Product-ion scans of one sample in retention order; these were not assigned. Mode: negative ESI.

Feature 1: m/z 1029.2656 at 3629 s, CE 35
1) 985.093=999

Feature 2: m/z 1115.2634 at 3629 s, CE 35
1) 1027.250=169
2) 1028.140=999
3) 1072.027=203

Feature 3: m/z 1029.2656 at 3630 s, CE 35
1) 985.378=337
2) 986.171=999

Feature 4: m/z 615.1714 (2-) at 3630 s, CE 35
1) 291.073=85
2) 307.176=111
3) 325.212=112
4) 349.188=70
5) 389.218=40
6) 425.150=84
7) 427.156=384
8) 451.104=148
9) 469.195=999
10) 471.125=685
11) 509.337=115
12) 512.736=52
13) 513.356=119
14) 525.295=41
15) 542.179=203
16) 543.040=93
17) 553.346=264
18) 564.328=80
19) 571.235=180
20) 584.167=134
21) 597.445=64
22) 717.233=115
23) 761.091=289
24) 1067.135=72

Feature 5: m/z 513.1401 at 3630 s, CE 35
1) 163.063=449
2) 211.100=43
3) 291.067=77
4) 307.151=42
5) 349.096=999
6) 367.175=282
7) 409.190=195
8) 469.219=388

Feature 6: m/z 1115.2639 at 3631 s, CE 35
1) 1027.146=353
2) 1028.125=999
3) 1071.054=89
4) 1072.027=240

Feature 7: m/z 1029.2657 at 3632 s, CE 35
1) 986.007=999

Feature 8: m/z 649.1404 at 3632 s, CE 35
1) 605.179=999
2) 630.390=84

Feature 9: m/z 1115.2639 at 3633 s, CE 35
1) 1027.538=63
2) 1028.485=107
3) 1029.117=999
4) 1030.822=66
5) 1072.956=179

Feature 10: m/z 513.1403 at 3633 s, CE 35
1) 163.041=372
2) 211.228=47
3) 291.171=73
4) 349.224=999
5) 367.156=197
6) 409.263=99
7) 469.228=428
8) 491.187=73

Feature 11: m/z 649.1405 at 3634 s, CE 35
1) 605.202=999
2) 630.164=61
3) 631.253=62

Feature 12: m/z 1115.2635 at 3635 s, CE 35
1) 1028.438=209
2) 1029.169=999
3) 1072.962=239

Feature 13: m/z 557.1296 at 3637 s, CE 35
1) 513.119=999

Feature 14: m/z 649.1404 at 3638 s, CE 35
1) 604.806=483
2) 605.409=999
3) 630.353=59
4) 631.341=87

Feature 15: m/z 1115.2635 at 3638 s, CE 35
1) 986.829=70
2) 1027.315=98
3) 1028.370=189
4) 1029.143=999
5) 1072.590=74
6) 1073.191=131

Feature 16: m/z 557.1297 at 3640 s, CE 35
1) 513.101=999

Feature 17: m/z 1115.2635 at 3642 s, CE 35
1) 985.116=42
2) 1027.107=999
3) 1029.037=50
4) 1070.883=206

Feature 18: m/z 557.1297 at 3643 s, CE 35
1) 513.232=999
2) 535.110=41

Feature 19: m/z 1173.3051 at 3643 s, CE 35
1) 1130.083=999

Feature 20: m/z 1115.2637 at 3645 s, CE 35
1) 1027.145=999
2) 1070.937=272

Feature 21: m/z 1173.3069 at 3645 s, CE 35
1) 468.974=51
2) 717.294=52
3) 761.033=57
4) 1087.115=44
5) 1129.118=999

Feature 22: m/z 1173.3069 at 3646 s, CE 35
1) 762.111=52
2) 1130.089=999

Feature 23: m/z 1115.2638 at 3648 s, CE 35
1) 1027.136=999
2) 1070.916=270

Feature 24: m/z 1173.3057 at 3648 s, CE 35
1) 717.231=81
2) 760.848=74
3) 1129.196=999

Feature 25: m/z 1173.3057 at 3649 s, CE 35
1) 470.229=53
2) 718.359=98
3) 761.763=50
4) 1130.040=999

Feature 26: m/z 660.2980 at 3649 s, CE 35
1) 210.197=79
2) 254.169=194
3) 272.189=999
4) 306.100=56
5) 315.123=40
6) 387.228=434
7) 431.164=72
8) 504.145=53
9) 505.179=67
10) 524.284=60
11) 536.208=219
12) 537.294=824
13) 597.332=46
14) 616.155=52
15) 627.203=109
16) 628.380=378
17) 642.407=79

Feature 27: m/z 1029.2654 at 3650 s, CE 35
1) 985.114=999

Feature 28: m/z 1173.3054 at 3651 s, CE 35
1) 469.336=64
2) 717.230=56
3) 761.150=205
4) 985.059=40
5) 1128.468=88
6) 1129.169=999

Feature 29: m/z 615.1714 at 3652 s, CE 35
1) 307.121=195
2) 313.233=52
3) 325.183=76
4) 349.269=102
5) 389.188=49
6) 425.131=103
7) 427.169=505
8) 451.123=220
9) 469.166=943
10) 471.144=999
11) 509.146=136
12) 513.147=239
13) 553.268=379
14) 571.021=132
15) 592.768=81
16) 597.251=141

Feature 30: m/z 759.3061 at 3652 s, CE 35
1) 715.279=999

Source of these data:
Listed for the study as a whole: Petroselinum crispum, blank sample
MS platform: LTQ-FT (Thermo Fisher Scientific)
Sample: organism: Petroselinum crispum; cultivar: Paramount; treatment: greenhouse grown; tissue: shoot
Project: LC-MS analysis of parsley
